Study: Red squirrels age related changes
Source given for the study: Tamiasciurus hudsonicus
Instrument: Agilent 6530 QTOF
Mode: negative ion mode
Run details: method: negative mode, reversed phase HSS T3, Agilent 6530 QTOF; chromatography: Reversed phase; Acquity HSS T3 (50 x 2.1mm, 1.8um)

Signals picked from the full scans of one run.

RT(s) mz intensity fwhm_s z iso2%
1353 692.412 1.9e3 4 - -
1353 275.169 1.6e3 7 - -
1354 335.177 6.1e3 4 - -
1354 459.311 4.7e3 4 1 -
1354 413.192 4.4e3 3 - -
1354 411.310 3.9e3 4 - -
1354 657.368 3.1e3 3 1 -
1354 595.360 2.1e3 4 - -
1354 132.942 2.1e3 12 - -
1354 946.692 2.0e3 3 - -
1354 392.167 2.0e3 3 - -
1354 647.344 1.8e3 3 - -
1354 944.676 1.7e3 6 - -
1354 433.298 1.6e3 7 - -
1354 696.371 1.6e3 3 - -
1354 487.340 6.7e3 10 1 -
1354 375.274 3.2e3 4 - -
1354 425.150 3.1e3 5 - -
1354 406.146 2.6e3 4 - -
1354 607.458 1.9e3 3 - -
1354 328.258 1.6e3 2 - -
1354 415.122 1.5e3 5 - -
1355 265.217 2.8e3 3 - -
1355 347.258 2.8e3 2 - -
1355 455.344 2.5e3 4 1 -
1355 355.285 2.3e3 3 - -
1355 338.270 1.8e3 3 - -
1355 800.581 6.7e3 3 1 -
1355 703.296 6.0e3 3 - -
1355 705.311 2.7e3 3 - -
1355 171.104 1.9e3 3 - -
1355 653.309 1.8e3 2 - -
1356 834.534 7.3e3 3 1 24
1356 985.665 5.8e3 3 - -
1356 713.326 5.4e3 3 - -
1356 654.310 5.3e3 3 - -
1356 626.326 4.3e3 4 - -
1356 986.684 4.1e3 3 1 -
1356 580.364 3.8e3 5 - -
1356 640.298 3.4e3 3 - -
1356 988.714 3.1e3 4 1 -
1356 940.660 2.0e3 4 - -
1356 916.656 1.9e3 3 - -
1356 960.684 1.5e3 4 - -
1356 297.243 6.8e3 6 1 -
1356 614.365 3.2e3 3 1 -
1356 530.297 2.9e3 3 - -
1356 841.583 1.7e3 2 - -
1357 481.327 9.4e3 2 - -
1357 426.171 7.4e3 6 1 -
1357 844.576 7.2e3 2 1 -
1357 531.365 4.1e3 13 - -
1357 473.324 3.8e3 3 - -
1357 469.382 3.4e3 5 - -
1357 494.387 3.1e3 8 - -
1357 277.145 2.8e3 9 - -
1357 912.568 2.4e3 3 - -
1357 433.288 2.2e3 4 - -
1357 360.266 2.1e3 2 - -
1357 425.330 1.9e3 7 - -
1357 503.348 1.5e3 5 - -
1357 289.194 1.0e4 2 - -
1357 116.928 1.0e4 20 - -
1357 507.437 9.9e3 2 1 -
1357 597.410 7.8e3 3 - -
1357 389.193 7.7e3 4 - -
1357 817.584 6.9e3 3 - -
1357 609.368 5.4e3 4 - -
1357 379.276 5.2e3 23 - -
1357 842.604 4.8e3 3 - -
1357 648.370 4.5e3 3 1 25
1357 291.193 3.4e3 3 - -
1357 805.624 3.1e3 2 - -
1357 557.380 3.0e3 4 - -
1357 440.150 3.0e3 5 1 -
1357 449.319 3.0e3 5 - -
1357 726.454 2.8e3 4 1 -
1357 325.186 2.5e3 5 - -
1357 179.055 2.5e3 5 - -
1357 482.343 2.5e3 7 - -
1357 606.361 2.3e3 2 - -
1357 668.412 2.1e3 3 - -
1357 659.387 2.1e3 3 1 -
1357 588.377 2.1e3 3 - -
1357 98.939 1.8e3 5 - -
1357 215.032 1.8e3 12 - -
1357 665.402 1.8e3 3 - -
1357 593.376 1.7e3 2 - -
1357 416.142 1.7e3 3 - -
1357 601.355 1.6e3 5 - -
1358 760.585 1.0e4 3 1 -
1358 507.368 7.0e3 13 - -
1358 379.158 5.0e3 4 1 27
1358 134.893 4.8e3 12 - -
1358 587.469 3.7e3 4 - -
1358 828.571 2.9e3 3 1 -
1358 599.343 2.8e3 4 - -
1358 555.392 2.2e3 5 - -
1358 368.167 2.1e3 5 - -
1358 484.363 1.9e3 5 - -
1358 752.458 1.8e3 3 1 -
1358 525.366 1.5e3 6 - -
1358 407.155 1.4e3 2 - -
1358 513.366 3.5e3 4 - -
1358 540.428 2.6e3 3 - -
1358 698.621 1.7e3 7 - -
1358 694.423 1.6e3 4 - -
1359 369.240 7.4e3 6 1 -
1359 583.491 5.3e3 3 - -
1359 382.148 3.1e3 5 - -
1359 607.454 2.8e3 6 - -
1359 622.391 2.0e3 5 - -
1359 477.344 1.9e3 8 - -
1359 391.122 1.9e3 4 - -
1359 393.122 1.5e3 4 - -
1359 401.148 3.0e3 6 - -
1359 521.387 2.4e3 3 - -
1359 325.273 2.2e3 4 - -
1360 470.363 1.9e3 5 - -
1360 401.290 7.4e3 3 1 -
1360 704.338 4.4e3 4 - -
1360 285.243 3.4e3 3 - -
1360 698.325 2.0e3 3 - -
1360 954.676 2.0e3 3 - -
1361 450.301 6.2e3 3 - -
1361 655.312 2.7e3 4 - -
1361 508.347 6.6e3 3 - -
1362 725.483 2.7e3 5 - -
1362 309.206 2.0e3 5 - -
1362 287.223 1.8e3 2 - -
1362 415.320 5.6e3 2 1 -
1362 385.332 5.5e3 4 1 -
1362 548.297 2.6e3 5 - -
1362 605.438 1.8e3 11 - -
1362 414.172 1.6e3 4 - -
1363 654.309 6.1e3 6 - -
1363 938.683 4.5e3 2 - -
1363 659.507 1.0e4 4 1 23
1363 677.455 7.1e3 2 - -
1363 758.427 5.6e3 2 - -
1363 500.188 2.8e3 2 - -
1363 986.701 2.0e3 6 - -
1363 962.697 2.0e3 3 - -
1363 823.506 1.4e3 2 - -
1364 734.422 8.9e3 2 - -
1364 427.159 6.6e3 3 1 -
1364 714.397 6.2e3 2 - -
1364 476.187 6.2e3 3 1 -
1364 894.587 5.7e3 3 - -
1364 283.245 4.6e3 3 - -
1364 715.432 4.5e3 2 - -
1364 993.650 3.2e3 2 - -
1364 966.676 3.1e3 5 - -
1364 988.714 2.7e3 4 - -
1364 132.868 2.2e3 11 - -
1364 748.410 1.9e3 3 - -
1364 690.398 9.9e3 3 - -
1364 299.258 8.6e3 4 - -
1364 967.649 5.7e3 2 1 78
1364 385.193 5.2e3 3 - -
1364 653.308 4.2e3 2 - -
1364 446.134 2.9e3 3 - -
1364 724.400 2.8e3 3 - -
1364 490.166 2.7e3 3 - -
1364 692.411 2.3e3 4 - -
1364 721.448 2.2e3 3 - -
1364 942.672 2.2e3 4 - -
1364 955.675 2.1e3 2 1 -
1364 727.497 1.5e3 4 - -
1365 710.422 9.8e3 3 1 -
1365 461.327 9.3e3 27 - -
1365 437.341 8.1e3 3 1 -
1365 394.270 7.8e3 3 - -
1365 407.316 7.6e3 4 1 -
1365 487.341 7.4e3 7 1 -
1365 943.639 5.4e3 2 - -
1365 944.647 5.4e3 3 - -
1365 486.384 5.3e3 2 - -
1365 697.441 4.1e3 3 1 -
1365 870.583 4.0e3 4 1 -
1365 542.292 3.3e3 6 - -
1365 931.675 2.9e3 2 - -
1365 685.403 2.8e3 4 - -
1365 179.055 2.7e3 5 - -
1365 425.148 2.4e3 3 - -
1365 452.334 2.3e3 5 - -
1365 460.125 2.1e3 3 - -
1365 406.304 1.9e3 2 - -
1365 499.329 1.8e3 6 - -
1365 429.301 1.7e3 6 - -
1365 542.385 1.4e3 4 - -
1365 613.495 9.6e3 3 - -
1365 533.385 9.2e3 5 1 -
1365 479.342 8.8e3 4 - -
1365 513.410 8.5e3 4 - -
1365 673.445 6.6e3 3 - -
1365 191.860 6.6e3 3 - -
1365 920.646 6.4e3 4 - -
1365 919.633 6.3e3 3 - -
1365 466.165 6.0e3 4 1 -
